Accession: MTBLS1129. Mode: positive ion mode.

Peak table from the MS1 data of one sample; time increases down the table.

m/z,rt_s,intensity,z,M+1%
574.353,243,2.7e4,1,50
950.237,243,2.5e4,3,142
711.944,243,2.1e4,-,-
562.943,243,1.1e4,-,-
579.134,243,1.1e4,-,-
951.894,243,1.1e4,3,136
692.417,243,8.7e3,-,-
579.932,243,8.1e3,-,-
726.961,243,6.2e4,2,125
728.197,243,6.1e4,2,105
586.767,243,5.9e4,-,-
585.776,243,5.2e4,-,-
729.692,243,4.2e4,-,-
581.969,243,4.1e4,-,-
963.263,243,4.1e4,3,164
582.957,243,3.8e4,-,-
718.679,243,3.2e4,-,-
964.915,243,3.2e4,3,159
582.167,243,3.1e4,-,-
587.759,243,2.9e4,-,-
582.756,243,2.7e4,-,-
729.434,243,2.6e4,-,-
581.763,243,2.4e4,-,-
718.928,243,2.2e4,-,-
586.964,243,2.1e4,-,-
588.539,243,2.0e4,-,-
577.161,243,1.8e4,-,-
723.192,243,1.7e4,-,-
966.898,243,1.7e4,-,-
591.336,243,1.4e4,-,-
588.736,243,1.2e4,-,-
583.732,243,1.2e4,-,-
592.336,243,1.1e4,-,-
714.432,243,1.0e4,-,-
841.225,243,1.0e4,-,-
719.665,243,1.0e4,-,-
584.335,243,7.5e3,-,-
727.705,243,4.0e4,-,-
590.971,243,3.7e4,-,-
588.350,243,3.2e4,-,-
591.964,243,3.1e4,1,57
722.948,243,2.5e4,-,-
607.371,243,2.3e4,-,-
595.770,243,2.2e4,-,-
596.742,243,1.7e4,-,-
580.551,243,1.7e4,-,-
600.141,243,1.5e4,-,-
499.629,243,1.5e4,-,-
589.138,243,1.2e4,-,-
600.942,243,1.1e4,-,-
721.159,243,1.1e4,-,-
732.676,243,9.2e3,-,-
594.578,243,6.2e4,-,-
739.204,243,6.2e4,2,123
977.938,243,4.7e4,3,167
591.764,243,4.7e4,1,58
738.715,243,4.6e4,-,-
590.770,243,4.6e4,-,-
740.695,243,4.5e4,-,-
979.590,243,3.9e4,3,135
596.566,243,3.7e4,-,-
597.158,243,3.4e4,-,-
740.946,243,3.2e4,-,-
596.945,243,2.9e4,1,40
590.571,243,2.5e4,-,-
616.369,243,2.4e4,-,-
597.343,243,2.3e4,-,-
981.572,243,2.3e4,-,-
588.136,243,1.8e4,-,-
592.541,243,1.6e4,-,-
580.755,243,1.4e4,-,-
599.144,243,1.4e4,-,-
741.927,243,1.3e4,-,-
589.561,243,1.3e4,-,-
983.217,243,1.3e4,-,-
743.182,243,1.1e4,2,87
500.636,243,1.1e4,-,-
498.808,243,1.1e4,-,-
600.569,244,5.7e4,1,50
992.611,244,5.4e4,3,166
605.366,244,4.5e4,-,-
751.703,244,4.4e4,-,-
599.778,244,4.3e4,-,-
750.960,244,4.3e4,-,-
994.266,244,4.1e4,3,141
605.962,244,3.8e4,-,-
751.956,244,3.7e4,-,-
599.373,244,3.4e4,-,-
606.151,244,3.0e4,-,-
604.570,244,2.7e4,-,-
507.143,244,2.6e4,-,-
744.957,244,2.4e4,-,-
617.556,244,2.3e4,-,-
608.950,244,2.0e4,-,-
506.147,244,2.0e4,-,-
508.142,244,1.9e4,-,-
589.361,244,1.8e4,-,-
601.344,244,1.8e4,-,-
995.920,244,1.7e4,3,108
606.348,244,1.7e4,-,-
507.310,244,1.6e4,-,-
605.551,244,1.6e4,-,-
503.479,244,1.6e4,-,-
752.937,244,1.6e4,-,-
754.186,244,1.4e4,-,-
609.945,244,1.2e4,-,-
744.703,244,1.2e4,-,-
608.379,244,6.3e4,-,-
608.582,244,5.8e4,-,-
762.705,244,4.6e4,-,-
749.719,244,4.6e4,-,-
614.755,244,4.4e4,-,-
513.655,244,4.0e4,-,-
608.178,244,3.8e4,-,-
603.578,244,3.2e4,-,-
594.772,244,2.7e4,-,-
514.313,244,2.6e4,3,102
624.974,244,2.5e4,-,-
755.971,244,2.3e4,-,-
513.821,244,2.3e4,-,-
515.309,244,2.2e4,-,-
617.757,244,2.0e4,-,-
615.156,244,1.9e4,-,-
610.152,244,1.5e4,-,-
606.747,244,1.1e4,-,-
617.187,244,6.4e4,-,-
520.992,244,5.7e4,-,-
521.653,244,5.6e4,-,-
614.178,244,5.1e4,-,-
609.368,244,4.5e4,-,-
520.822,244,4.5e4,3,120
617.975,244,4.2e4,-,-
612.384,244,3.8e4,-,-
762.957,244,3.7e4,-,-
614.553,244,3.0e4,1,55
626.361,244,2.8e4,-,-
606.970,244,2.6e4,-,-
518.320,244,2.6e4,-,-
521.327,244,2.5e4,-,-
598.167,244,2.5e4,-,-
510.651,244,2.3e4,2,49
626.562,244,2.3e4,-,-
511.645,244,2.2e4,-,-
776.702,244,2.0e4,-,-
614.354,244,1.9e4,1,61
765.441,244,1.7e4,-,-
763.945,244,1.7e4,-,-
765.695,244,1.3e4,-,-
618.752,244,1.2e4,-,-
622.981,245,5.9e4,-,-
617.387,245,5.8e4,-,-
773.718,245,5.6e4,-,-
618.180,245,5.6e4,-,-
772.975,245,5.2e4,-,-
522.645,245,4.2e4,-,-
623.359,245,4.2e4,1,45
518.154,245,4.0e4,-,-
773.465,245,3.8e4,2,106
618.375,245,3.7e4,-,-
623.758,245,3.2e4,-,-
522.484,245,2.8e4,-,-
774.697,245,2.4e4,2,84
618.958,245,2.3e4,-,-
766.970,245,2.3e4,-,-
614.956,245,2.2e4,-,-
517.503,245,2.1e4,-,-
625.558,245,2.0e4,-,-
520.007,245,1.8e4,-,-
627.559,245,1.6e4,-,-
758.440,245,1.4e4,-,-
625.989,245,6.5e4,-,-
528.989,245,6.3e4,3,83
782.740,245,6.1e4,-,-
626.193,245,5.7e4,-,-
626.982,245,5.3e4,-,-
784.722,245,5.1e4,-,-
525.493,245,5.0e4,-,-
527.510,245,4.2e4,-,-
621.189,245,4.1e4,-,-
529.986,245,4.1e4,-,-
627.184,245,4.1e4,-,-
525.324,245,4.1e4,3,100
630.988,245,3.8e4,-,-
625.793,245,3.6e4,-,-
635.567,245,3.3e4,-,-
639.795,245,3.2e4,-,-
524.668,245,3.1e4,-,-
526.320,245,3.0e4,3,67
634.366,245,2.8e4,-,-
635.366,245,2.7e4,1,59
527.333,245,2.4e4,-,-
524.506,245,2.4e4,-,-
785.222,245,2.3e4,-,-
632.764,245,2.1e4,-,-
787.461,245,2.1e4,-,-
787.709,245,1.9e4,-,-
615.975,245,1.9e4,-,-
785.957,245,1.9e4,-,-
785.705,245,1.2e4,-,-
533.303,245,1.2e4,-,-
